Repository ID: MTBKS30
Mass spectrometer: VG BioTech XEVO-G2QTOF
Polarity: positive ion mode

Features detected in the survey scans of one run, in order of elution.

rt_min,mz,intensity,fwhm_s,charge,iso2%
9.85,114.016,1.2e2,3,-,-
9.86,143.958,1.4e2,7,-,-
9.86,165.978,1.2e2,2,-,-
9.88,156.991,2.1e2,5,-,-
9.88,158.986,1.2e2,3,-,-
9.89,255.232,3.1e2,7,1,-
9.90,130.049,2.4e2,2,-,-
9.90,381.077,1.4e2,2,-,-
9.90,188.954,1.4e2,7,-,-
9.90,165.983,1.1e2,4,-,-
9.91,281.244,2.4e2,5,-,-
9.91,279.237,2.0e2,2,-,-
9.91,140.991,1.2e2,2,-,-
9.91,160.098,1.2e2,1,-,-
9.92,113.015,2.3e2,2,-,-
9.92,283.268,1.7e2,4,-,-
9.92,188.959,1.4e2,2,-,-
9.92,195.996,1.3e2,1,-,-
9.92,158.960,1.2e2,5,-,-
9.92,163.031,1.1e2,3,-,-
9.92,186.978,3.2e2,2,-,-
9.93,140.994,2.1e2,2,-,-
9.93,186.956,1.4e2,5,-,-
9.93,142.986,1.1e2,2,-,-
9.93,148.061,1.8e2,2,-,-
9.93,149.931,1.4e2,3,-,-
9.93,182.965,1.2e2,1,-,-
9.94,147.934,1.2e2,1,-,-
9.95,279.229,2.6e2,1,-,-
9.95,110.019,2.2e2,1,-,-
9.95,151.037,1.7e2,2,-,-
9.95,381.082,1.5e2,1,-,-
9.95,256.909,1.2e2,1,-,-
9.95,195.996,1.2e2,3,-,-
9.95,140.999,1.3e2,1,-,-
9.95,335.194,1.2e2,1,-,-
9.96,113.020,2.7e2,2,-,-
9.96,91.501,2.1e2,2,-,-
9.96,143.957,1.3e2,1,-,-
9.96,188.976,1.3e2,5,-,-
9.96,91.504,3.3e2,8,-,-
9.96,141.985,2.0e2,5,-,-
9.97,147.930,2.0e2,6,-,-
9.97,165.981,1.6e2,1,-,-
9.97,281.255,1.3e2,3,-,-
9.97,143.954,1.3e2,3,-,-
9.98,142.119,1.4e2,2,-,-
9.98,132.528,1.2e2,2,-,-
9.99,186.981,3.3e2,2,-,-
9.99,158.960,1.8e2,3,-,-
9.99,160.981,1.3e2,2,-,-
10.00,130.052,2.1e2,2,-,-
10.00,142.124,2.2e2,2,-,-
10.00,140.995,2.1e2,3,-,-
10.00,188.957,1.5e2,2,-,-
10.00,128.108,1.4e2,1,-,-
10.00,160.094,1.4e2,5,-,-
10.00,141.954,1.2e2,1,-,-
10.01,224.168,3.0e2,2,-,-
10.01,149.025,4.0e2,2,-,-
10.01,283.265,2.4e2,3,-,-
10.02,169.980,1.2e2,2,-,-
10.02,185.993,1.7e2,4,-,-
10.02,113.019,1.3e2,1,-,-
10.02,101.070,1.2e2,6,-,-
10.02,224.165,3.0e2,3,-,-
10.02,335.199,1.3e2,2,-,-
10.03,140.992,2.2e2,2,-,-
10.03,284.910,2.1e2,3,-,-
10.03,342.293,1.1e2,4,-,-
10.06,113.016,3.4e2,4,-,-
10.06,94.043,2.4e2,5,-,-
10.06,142.992,1.3e2,3,-,-
10.06,205.086,1.7e2,3,-,-
10.06,171.148,1.2e2,3,-,-
10.06,148.060,3.0e2,1,-,-
10.06,186.981,2.9e2,3,-,-
10.06,91.502,2.6e2,9,-,-
10.07,449.104,1.9e2,4,-,-
10.07,158.960,1.9e2,1,-,-
10.08,151.037,2.4e2,1,-,-
10.08,195.990,1.2e2,1,-,-
10.08,140.995,2.1e2,3,-,-
10.08,182.961,1.8e2,8,-,-
10.08,648.208,1.7e2,4,-,-
10.08,317.120,1.6e2,3,-,-
10.08,188.956,1.6e2,5,-,-
10.08,112.519,3.4e2,7,-,-
10.08,279.163,3.4e2,2,-,-
10.08,317.114,2.3e2,2,-,-
10.08,142.119,1.6e2,1,-,-
10.08,190.956,1.2e2,4,-,-
10.09,99.512,1.2e2,3,-,-
10.09,151.033,1.1e2,8,-,-
10.09,256.915,1.3e2,3,-,-
10.10,158.984,1.2e2,2,-,-
10.10,381.079,1.5e2,4,-,-
10.11,160.098,1.3e2,2,-,-
10.11,186.986,2.6e2,2,-,-
10.11,94.045,2.6e2,2,-,-
